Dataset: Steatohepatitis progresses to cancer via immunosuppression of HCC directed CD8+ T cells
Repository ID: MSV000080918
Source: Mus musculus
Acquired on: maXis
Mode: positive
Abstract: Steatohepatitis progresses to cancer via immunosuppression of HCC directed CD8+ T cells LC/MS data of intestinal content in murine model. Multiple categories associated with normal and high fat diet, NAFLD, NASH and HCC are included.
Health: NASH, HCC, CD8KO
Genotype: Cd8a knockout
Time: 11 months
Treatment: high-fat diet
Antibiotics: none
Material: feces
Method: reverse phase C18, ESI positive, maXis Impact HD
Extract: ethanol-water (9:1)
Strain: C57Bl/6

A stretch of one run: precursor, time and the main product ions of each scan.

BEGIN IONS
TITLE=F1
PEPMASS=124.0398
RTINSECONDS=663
124.0403 999
116.9742 45
END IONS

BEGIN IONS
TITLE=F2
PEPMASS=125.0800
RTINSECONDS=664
116.9688 999
84.0474 817
78.0350 636
83.0612 576
END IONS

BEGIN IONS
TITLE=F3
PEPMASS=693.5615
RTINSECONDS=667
693.5668 999
551.5013 283
355.2649 71
283.2642 65
353.2620 57
373.2807 52
184.0749 48
140.0698 43
552.5205 43
691.4865 43
354.2686 42
690.5621 36
299.2556 34
616.6206 33
275.2811 32
395.2882 32
275.2209 31
317.2861 31
END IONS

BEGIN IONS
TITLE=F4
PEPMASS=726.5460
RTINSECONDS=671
685.4344 999
184.0746 883
686.4385 395
726.5387 133
724.5272 116
687.4411 89
361.2744 69
363.2947 61
585.5249 53
337.2715 50
146.9822 46
586.5319 43
364.2601 40
669.4545 38
END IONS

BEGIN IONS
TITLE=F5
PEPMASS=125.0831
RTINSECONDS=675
125.0837 999
116.9686 123
END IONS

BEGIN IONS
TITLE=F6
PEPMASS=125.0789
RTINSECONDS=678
81.0546 999
78.0317 793
END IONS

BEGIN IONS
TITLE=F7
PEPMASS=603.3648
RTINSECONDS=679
603.3657 999
600.5441 37
599.9080 33
601.3546 33
600.5074 31
96.0891 30
131.0846 30
268.2740 30
413.2610 29
601.4806 29
125.1319 27
167.9429 26
198.0849 26
307.2720 24
343.3180 24
591.9541 23
230.1963 23
335.3455 21
END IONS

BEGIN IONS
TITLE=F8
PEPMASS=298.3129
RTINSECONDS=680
298.3148 999
283.1880 102
230.1465 57
END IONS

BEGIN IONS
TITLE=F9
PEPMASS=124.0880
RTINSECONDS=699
124.0884 999
78.0335 62
83.0586 49
107.0608 16
END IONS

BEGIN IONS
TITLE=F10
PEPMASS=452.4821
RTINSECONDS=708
452.4856 999
228.2342 107
183.0518 43
285.2975 35
198.0610 30
298.3059 28
301.2552 26
121.0996 25
249.0391 22
282.3169 22
413.3854 22
187.1895 21
200.2017 21
448.0835 21
450.4438 21
339.1714 20
437.4790 20
200.0196 19
END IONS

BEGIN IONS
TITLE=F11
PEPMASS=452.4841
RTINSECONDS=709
452.4824 999
228.2322 70
184.0375 34
351.2240 34
450.2433 30
152.1007 27
256.2627 27
226.2602 24
370.0724 24
383.2539 23
131.0848 22
450.4124 22
151.9212 21
287.3081 21
354.3415 21
258.2864 19
208.9395 18
407.7511 18
END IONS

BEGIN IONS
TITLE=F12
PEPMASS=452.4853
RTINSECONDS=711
452.4826 999
256.2665 46
228.2387 37
436.4757 37
200.2014 35
187.0404 27
229.2349 27
120.9197 24
228.2146 21
130.1221 21
254.2906 20
95.0864 19
421.0673 19
115.0735 18
186.9871 18
239.2309 17
284.2951 17
313.3311 15
END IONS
